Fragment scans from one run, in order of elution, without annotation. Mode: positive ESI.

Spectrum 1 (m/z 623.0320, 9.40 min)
331.952   134; 393.972   375; 413.975   187; 415.975   152; 455.987   208; 475.993   263; 477.991   328; 540.007   997; 558.016   369; 623.032   999

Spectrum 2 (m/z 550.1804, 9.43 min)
109.100   515; 142.137   610; 205.049   491; 257.122   460; 298.347   999; 515.478   468; 517.218   483; 547.372   444; 548.146   500

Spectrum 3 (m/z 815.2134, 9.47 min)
167.055   442; 225.043   288; 239.095   706; 285.010   336; 299.061   914; 300.062   228; 355.069   999; 356.070   330; 359.028   382; 415.036   178

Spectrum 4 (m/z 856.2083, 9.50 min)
285.010   137; 299.061   283; 300.061   131; 301.060   152; 355.069   323; 356.070   305; 357.067   292; 359.030   155; 361.026   175; 856.207   999

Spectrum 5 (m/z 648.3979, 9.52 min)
234.939   177; 235.941   40; 252.950   999; 253.951   133; 254.950   142; 291.002   62

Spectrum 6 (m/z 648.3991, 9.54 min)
234.939   145; 252.950   999; 253.951   157; 254.946   120; 276.984   58; 309.016   41

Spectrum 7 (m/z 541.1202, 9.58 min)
167.055   28; 169.054   14; 283.049   15; 299.062   55; 300.062   47; 301.060   71; 302.059   16; 303.058   13; 346.974   19; 541.120   999

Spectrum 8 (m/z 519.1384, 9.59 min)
149.045   103; 167.055   462; 225.044   144; 239.095   117; 281.052   145; 283.032   113; 299.062   999; 300.062   240; 301.059   118; 344.976   244

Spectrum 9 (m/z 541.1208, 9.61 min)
167.056   41; 168.057   13; 169.052   20; 299.062   52; 300.063   45; 301.060   79; 302.060   28; 346.975   25; 417.036   14; 541.121   999

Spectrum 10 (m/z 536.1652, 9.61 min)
149.045   93; 167.056   343; 239.095   125; 281.052   156; 299.062   999; 300.063   238; 301.060   118; 344.977   195; 359.028   113; 415.037   137

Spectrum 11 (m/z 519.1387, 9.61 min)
149.045   107; 167.055   462; 225.043   127; 239.096   118; 281.051   141; 283.030   97; 299.062   999; 300.062   234; 301.060   127; 344.977   239

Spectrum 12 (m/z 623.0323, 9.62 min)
331.955   115; 393.970   255; 415.972   132; 455.987   176; 475.994   290; 477.989   323; 540.005   999; 541.012   120; 558.015   320; 623.031   975

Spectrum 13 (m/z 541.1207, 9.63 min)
167.057   56; 168.056   20; 169.055   22; 283.048   17; 299.061   66; 300.062   61; 301.060   106; 302.059   33; 346.974   28; 541.120   999

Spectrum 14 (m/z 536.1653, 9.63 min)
167.056   407; 225.043   97; 239.095   131; 281.052   129; 299.061   999; 300.062   250; 301.060   125; 344.975   201; 359.027   105; 415.037   105

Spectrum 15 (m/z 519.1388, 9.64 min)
149.046   104; 167.056   452; 225.043   192; 239.094   138; 281.053   112; 283.032   105; 299.063   999; 300.062   220; 301.060   119; 344.978   248

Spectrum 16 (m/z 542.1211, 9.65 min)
167.057   40; 168.057   34; 169.052   49; 299.064   34; 300.061   63; 301.060   113; 302.060   65; 303.059   25; 347.974   26; 542.122   999

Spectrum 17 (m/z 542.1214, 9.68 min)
167.055   37; 282.052   27; 299.062   71; 300.063   104; 301.063   120; 302.059   82; 303.060   44; 346.973   24; 419.030   28; 542.121   999

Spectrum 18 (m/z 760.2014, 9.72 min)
223.064   762; 224.064   246; 225.041   434; 285.008   341; 299.062   999; 300.061   268; 355.068   952; 356.067   345; 359.026   261; 371.100   213

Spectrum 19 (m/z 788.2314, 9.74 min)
223.063   441; 225.046   216; 285.012   204; 299.062   609; 355.070   999; 356.074   383; 359.027   237; 371.104   398; 429.082   251; 430.090   205

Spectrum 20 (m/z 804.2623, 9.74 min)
167.056   855; 221.082   145; 225.042   197; 239.094   999; 240.093   179; 299.060   186; 355.074   147; 356.076   144; 359.029   188; 474.999   311

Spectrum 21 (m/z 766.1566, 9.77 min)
223.064   165; 224.064   69; 225.047   85; 299.062   156; 300.063   115; 301.060   154; 355.070   142; 356.072   119; 357.067   172; 766.156   999

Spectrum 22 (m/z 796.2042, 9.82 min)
237.080   999; 238.080   726; 239.078   942; 299.066   751; 355.070   532; 356.070   448; 357.069   729; 361.027   557; 362.024   537; 796.200   702

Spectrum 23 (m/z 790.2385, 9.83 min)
223.062   374; 237.080   999; 299.060   808; 355.070   883; 356.071   431; 359.028   751; 360.028   293; 371.100   286; 373.082   242; 429.085   334

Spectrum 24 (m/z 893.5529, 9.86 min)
539.241   999; 540.245   308; 541.245   63; 615.256   164; 616.258   55; 893.553   146

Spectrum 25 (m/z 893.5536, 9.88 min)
539.242   999; 540.245   349; 541.246   62; 615.257   168; 616.262   51; 893.552   131

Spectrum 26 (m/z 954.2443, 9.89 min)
167.055   631; 239.097   939; 299.063   565; 608.989   999; 609.992   601; 713.055   845; 801.127   779; 802.129   682; 819.137   564; 821.141   540

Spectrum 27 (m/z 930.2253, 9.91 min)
299.062   193; 355.070   400; 356.070   314; 357.068   369; 358.068   133; 359.029   178; 371.101   145; 373.098   153; 431.088   144; 930.224   999

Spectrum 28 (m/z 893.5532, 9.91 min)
167.055   206; 225.043   156; 239.094   326; 299.062   281; 355.071   257; 359.028   286; 360.028   158; 539.241   999; 540.245   415; 615.255   176

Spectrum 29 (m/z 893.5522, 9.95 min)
539.241   999; 540.245   360; 541.249   65; 615.258   180; 616.261   71; 893.555   163

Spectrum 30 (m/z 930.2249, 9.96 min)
223.064   348; 285.006   278; 299.064   370; 355.069   649; 356.067   524; 357.067   520; 359.027   237; 361.030   271; 372.100   272; 930.220   999

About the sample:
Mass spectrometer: maXis
This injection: run type: blank; method: C18 reversed phase LC, maXis Q-TOF, ESI positive
Dataset: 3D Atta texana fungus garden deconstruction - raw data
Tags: Atta texana, Fungus-growing Atta texana
MassIVE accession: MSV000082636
